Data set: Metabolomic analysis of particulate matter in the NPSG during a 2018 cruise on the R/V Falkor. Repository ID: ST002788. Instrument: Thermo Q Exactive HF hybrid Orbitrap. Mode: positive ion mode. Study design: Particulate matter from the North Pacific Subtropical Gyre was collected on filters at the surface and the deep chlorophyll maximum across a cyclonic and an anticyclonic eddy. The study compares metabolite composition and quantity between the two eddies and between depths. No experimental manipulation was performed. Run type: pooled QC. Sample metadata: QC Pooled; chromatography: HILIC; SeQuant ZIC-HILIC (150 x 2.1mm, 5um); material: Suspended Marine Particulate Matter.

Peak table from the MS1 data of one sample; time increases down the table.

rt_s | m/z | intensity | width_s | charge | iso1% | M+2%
20 | 140.118 | 1.9e5 | 6 | - | - | -
20 | 196.120 | 1.9e5 | 7 | - | - | -
20 | 146.093 | 1.9e5 | 6 | - | - | -
20 | 170.093 | 1.8e5 | 6 | - | - | -
20 | 180.125 | 1.8e5 | 6 | - | - | -
20 | 179.093 | 1.8e5 | 6 | - | - | -
20 | 194.140 | 1.8e5 | 7 | - | - | -
20 | 123.067 | 1.8e5 | 8 | - | - | -
20 | 172.108 | 1.7e5 | 10 | - | - | -
20 | 131.082 | 1.7e5 | 7 | - | - | -
20 | 155.129 | 1.7e5 | 10 | - | - | -
20 | 183.088 | 1.6e5 | 11 | - | - | -
20 | 182.129 | 1.6e5 | 9 | - | - | -
20 | 156.077 | 1.6e5 | 8 | - | - | -
20 | 179.129 | 1.6e5 | 5 | - | - | -
20 | 197.104 | 1.5e5 | 8 | - | - | -
20 | 197.140 | 1.4e5 | 6 | - | - | -
20 | 142.061 | 1.3e5 | 11 | - | - | -
20 | 182.104 | 1.1e5 | 12 | - | - | -
20 | 220.156 | 1.0e5 | 9 | - | - | -
20 | 157.097 | 9.3e4 | 10 | - | - | -
20 | 195.088 | 8.5e4 | 7 | - | - | -
20 | 168.077 | 8.0e4 | 18 | - | - | -
20 | 209.104 | 7.9e4 | 10 | - | - | -
20 | 251.163 | 7.1e4 | 27 | - | - | -
20 | 196.145 | 6.2e4 | 9 | - | - | -
20 | 105.066 | 4.5e4 | 20 | - | - | -
20 | 96.045 | 4.4e4 | 11 | - | - | -
21 | 107.050 | 3.7e4 | 10 | - | - | -
22 | 217.120 | 2.3e5 | 7 | - | - | -
22 | 205.109 | 8.2e4 | 14 | - | - | -
22 | 193.145 | 7.4e4 | 6 | - | - | -
22 | 219.124 | 5.0e4 | 12 | - | - | -
25 | 294.952 | 1.4e5 | 106 | - | - | -
25 | 357.099 | 6.0e4 | 57 | - | - | -
25 | 318.155 | 4.1e4 | 6 | - | - | -
26 | 147.102 | 2.0e5 | 48 | - | - | -
26 | 181.170 | 1.8e5 | 528 | - | - | -
26 | 343.174 | 5.3e4 | 116 | - | - | -
26 | 438.270 | 4.6e4 | 19 | - | - | -
27 | 136.112 | 7.1e4 | 399 | - | - | -
27 | 113.096 | 4.8e4 | 16 | - | - | -
27 | 153.074 | 4.2e4 | 5 | - | - | -
28 | 183.161 | 5.8e4 | 113 | - | - | -
28 | 88.040 | 4.8e4 | 6 | - | - | -
30 | 180.125 | 1.3e5 | 7 | - | - | -
30 | 137.108 | 5.4e4 | 81 | - | - | -
30 | 320.207 | 1.7e5 | 416 | - | - | -
30 | 280.264 | 1.5e5 | 418 | - | - | -
30 | 253.144 | 1.2e5 | 405 | - | - | -
30 | 406.244 | 9.2e4 | 410 | - | - | -
30 | 332.207 | 8.3e4 | 430 | - | - | -
30 | 338.217 | 7.6e4 | 165 | - | - | -
30 | 136.105 | 7.5e4 | 190 | - | - | -
30 | 346.222 | 7.5e4 | 155 | - | - | -
30 | 271.116 | 7.4e4 | 369 | - | - | -
30 | 277.199 | 7.2e4 | 122 | - | - | -
30 | 114.055 | 6.8e4 | 14 | - | - | -
30 | 424.254 | 6.8e4 | 399 | - | - | -
30 | 311.185 | 6.7e4 | 374 | - | - | -
30 | 301.126 | 6.6e4 | 35 | - | - | -
30 | 105.954 | 6.2e4 | 106 | - | - | -
30 | 275.149 | 5.5e4 | 15 | - | - | -
30 | 228.131 | 5.0e4 | 27 | - | - | -
30 | 116.119 | 4.4e4 | 26 | - | - | -
30 | 279.158 | 4.1e4 | 8 | - | - | -
30 | 90.056 | 4.0e4 | 14 | - | - | -
32 | 313.996 | 8.8e4 | 96 | - | - | -
32 | 253.180 | 5.8e4 | 51 | - | - | -
32 | 178.123 | 5.8e4 | 122 | - | - | -
32 | 313.143 | 5.0e4 | 14 | - | - | -
32 | 295.190 | 4.7e4 | 26 | - | - | -
32 | 297.132 | 4.6e4 | 23 | - | - | -
32 | 286.165 | 4.1e4 | 10 | - | - | -
33 | 73.077 | 2.2e5 | 10 | - | - | -
33 | 142.098 | 2.2e5 | 10 | - | - | -
33 | 156.113 | 2.2e5 | 6 | - | - | -
33 | 105.066 | 4.8e4 | 11 | - | - | -
33 | 169.097 | 4.8e4 | 8 | - | - | -
34 | 117.091 | 1.1e5 | 181 | - | - | -
34 | 142.123 | 4.0e4 | 12 | - | - | -
35 | 127.112 | 4.4e4 | 7 | - | - | -
35 | 207.138 | 4.1e4 | 5 | - | - | -
36 | 408.260 | 4.8e4 | 5 | - | - | -
36 | 120.973 | 4.4e4 | 13 | - | - | -
37 | 106.066 | 3.7e4 | 9 | - | - | -
39 | 112.062 | 1.2e5 | 11 | - | - | -
40 | 116.107 | 1.5e5 | 475 | - | - | -
40 | 96.045 | 5.3e4 | 80 | - | - | -
41 | 143.082 | 6.3e4 | 49 | - | - | -
41 | 224.128 | 4.3e4 | 34 | - | - | -
41 | 149.133 | 4.1e4 | 20 | - | - | -
42 | 170.093 | 7.1e4 | 10 | - | - | -
42 | 85.051 | 5.2e4 | 6 | - | - | -
42 | 173.117 | 4.7e4 | 30 | - | - | -
42 | 205.109 | 4.6e4 | 8 | - | - | -
42 | 360.238 | 3.9e4 | 10 | - | - | -
43 | 183.138 | 5.5e4 | 350 | - | - | -
43 | 142.123 | 4.8e4 | 25 | - | - | -
44 | 166.144 | 1.2e5 | 168 | - | - | -
